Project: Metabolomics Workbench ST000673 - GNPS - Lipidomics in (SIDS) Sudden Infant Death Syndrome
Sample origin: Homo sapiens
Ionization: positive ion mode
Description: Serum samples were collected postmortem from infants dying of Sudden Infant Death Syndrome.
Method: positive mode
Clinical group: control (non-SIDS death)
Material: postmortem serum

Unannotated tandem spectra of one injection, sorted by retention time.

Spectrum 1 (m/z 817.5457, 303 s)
+++ above 20% of base peak: [576.2684, 632.3305, 688.3912, 817.5403]
++ 5-20%: [163.1113, 219.1736, 744.4588, 800.5171]
+ below 5%: [470.2289]

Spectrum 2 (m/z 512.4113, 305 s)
+++ above 20% of base peak: [327.1996, 512.4123]
++ 5-20%: [133.0854, 495.3844]
+ below 5%: [89.0609, 177.1127, 221.1355, 477.4280]

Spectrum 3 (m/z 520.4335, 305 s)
+++ above 20% of base peak: [88.1132, 520.4326]
++ 5-20%: [503.3126]
+ below 5%: [88.0770, 102.1278]

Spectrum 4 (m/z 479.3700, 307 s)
+++ above 20% of base peak: [88.1127, 367.2776, 479.3710]
++ 5-20%: [89.1163]
+ below 5%: [477.8349]

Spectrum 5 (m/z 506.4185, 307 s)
+++ above 20% of base peak: [88.1147, 419.3513, 506.4161]
++ 5-20%: [74.1001, 153.0526]
+ below 5%: [59.0641, 111.0449]

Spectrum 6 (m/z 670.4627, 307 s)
+++ above 20% of base peak: [653.4715]
++ 5-20%: [119.0852, 239.2357, 385.2888, 519.3535, 653.4177]
+ below 5%: [501.3658, 617.1747, 635.4877]

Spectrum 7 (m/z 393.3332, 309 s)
+++ above 20% of base peak: [149.0226, 150.0262, 151.0270, 393.3312]
++ 5-20%: [167.0321, 168.0375, 169.0373, 281.1682]
+ below 5%: [57.0719, 71.0876, 113.1374, 114.1378, 263.1535, 375.3675]

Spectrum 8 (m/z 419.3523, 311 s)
+++ above 20% of base peak: [149.0232, 153.0541, 419.3523]
++ 5-20%: [275.1635]
+ below 5%: [71.0863, 85.1032, 88.1182, 127.1494, 141.0517, 167.0323, 293.1745, 401.3445]

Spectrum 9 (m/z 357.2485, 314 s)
+++ above 20% of base peak: [162.9483, 316.1845, 357.2494]
++ 5-20%: [88.1109, 162.9389, 228.1240, 236.2370, 256.9620, 340.2810, 340.3560, 340.3716, 348.2423]
+ below 5%: [122.0678, 222.0216]

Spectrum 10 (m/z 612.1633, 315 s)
+++ above 20% of base peak: [223.0624, 281.0499, 297.0800, 355.0681, 612.1567]
++ 5-20%: [207.0335, 299.0607, 371.1045, 373.0797, 457.0041, 577.1922, 595.1267, 595.1495]

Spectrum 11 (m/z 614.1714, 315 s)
+++ above 20% of base peak: [614.1738]
++ 5-20%: [283.0518, 299.0757, 357.0665, 555.1677]
+ below 5%: [223.0565, 281.0447, 282.0544, 297.0847, 298.0789, 355.0716, 357.0825, 429.2453, 459.0132]

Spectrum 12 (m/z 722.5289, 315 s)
+++ above 20% of base peak: [722.5258]
++ 5-20%: [102.1302, 184.0719, 617.1656, 623.3461]
+ below 5%: [101.1083, 332.1394, 468.3734, 514.4495, 618.1750, 621.3043, 621.3331, 622.3536, 713.4542]

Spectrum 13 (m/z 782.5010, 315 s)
+++ above 20% of base peak: [184.0725, 638.4518, 697.5197]
++ 5-20%: [514.4542, 599.4864]
+ below 5%: [723.4918]

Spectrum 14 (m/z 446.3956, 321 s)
+++ above 20% of base peak: [165.0890, 428.3886, 446.3959]
++ 5-20%: [202.1239, 405.3188, 429.3754]
+ below 5%: [164.1090]

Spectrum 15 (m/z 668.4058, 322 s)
+++ above 20% of base peak: [595.3115, 651.3810, 668.3997]
++ 5-20%: [159.0803, 215.1458, 231.0766, 253.1246, 309.1975, 361.2739, 539.2507, 623.3453]
+ below 5%: [253.1180]

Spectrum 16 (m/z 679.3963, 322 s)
+++ above 20% of base peak: [184.0717, 619.1704]
++ 5-20%: [59.0636, 185.0766, 618.1819, 621.3531]

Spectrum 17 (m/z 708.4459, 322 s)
+++ above 20% of base peak: [88.1132, 525.4993, 621.3454, 649.4969]
++ 5-20%: [495.4971, 524.4879, 524.5095, 593.5217, 621.3218, 648.4909, 678.3287]
+ below 5%: [648.1740]

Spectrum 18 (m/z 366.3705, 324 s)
+++ above 20% of base peak: [279.0925, 366.3708]
++ 5-20%: [88.1129, 349.3470]
+ below 5%: [55.0553, 89.0599, 139.0248, 181.0628, 223.1059, 282.1844, 303.2642, 331.2475, 331.3300, 349.2983]

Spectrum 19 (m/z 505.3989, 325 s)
+++ above 20% of base peak: [59.0642, 470.3858, 505.3964]
++ 5-20%: [447.3733, 473.4107]
+ below 5%: [117.0408, 150.0247]

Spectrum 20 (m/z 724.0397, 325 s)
+++ above 20% of base peak: [540.4711, 541.4736, 664.4630, 665.4678]
++ 5-20%: [724.0378]

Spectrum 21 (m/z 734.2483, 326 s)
+++ above 20% of base peak: [616.1727, 674.2203]
++ 5-20%: [638.1570, 734.2422]

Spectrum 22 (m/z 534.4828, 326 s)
+++ above 20% of base peak: [88.1135]
++ 5-20%: [88.0762]

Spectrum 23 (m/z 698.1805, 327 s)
+++ above 20% of base peak: [638.1521, 698.1736]
++ 5-20%: [515.4646, 521.1338, 594.1600, 639.4469, 656.1649]

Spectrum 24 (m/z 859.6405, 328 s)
+++ above 20% of base peak: [413.2639]
++ 5-20%: [469.3618]

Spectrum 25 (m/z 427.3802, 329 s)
+++ above 20% of base peak: [185.1156, 315.2550, 410.4062, 427.3785]
++ 5-20%: [121.0984, 139.1067, 165.0938, 242.1532, 324.3349, 367.1491, 367.1986, 392.3682, 410.3780]
+ below 5%: [57.0757]

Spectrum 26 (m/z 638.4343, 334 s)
+++ above 20% of base peak: [88.1133, 621.3064, 638.4277]
++ 5-20%: [509.1802, 565.2463]
+ below 5%: [453.1214]

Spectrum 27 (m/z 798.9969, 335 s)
+++ above 20% of base peak: [184.0731, 391.2837]
++ 5-20%: [613.5082]
+ below 5%: [149.0182]

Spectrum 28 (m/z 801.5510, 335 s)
+++ above 20% of base peak: [219.1728, 784.5191, 801.5450]
++ 5-20%: [203.1420, 220.1436, 728.4582]

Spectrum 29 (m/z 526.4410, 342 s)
+++ above 20% of base peak: [229.1791, 337.2723, 491.4064, 526.4434]
++ 5-20%: [263.2365, 341.1807, 509.4211]

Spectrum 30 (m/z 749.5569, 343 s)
+++ above 20% of base peak: [690.4805, 749.5489]
++ 5-20%: [566.4865, 616.1751]
+ below 5%: [184.0738]
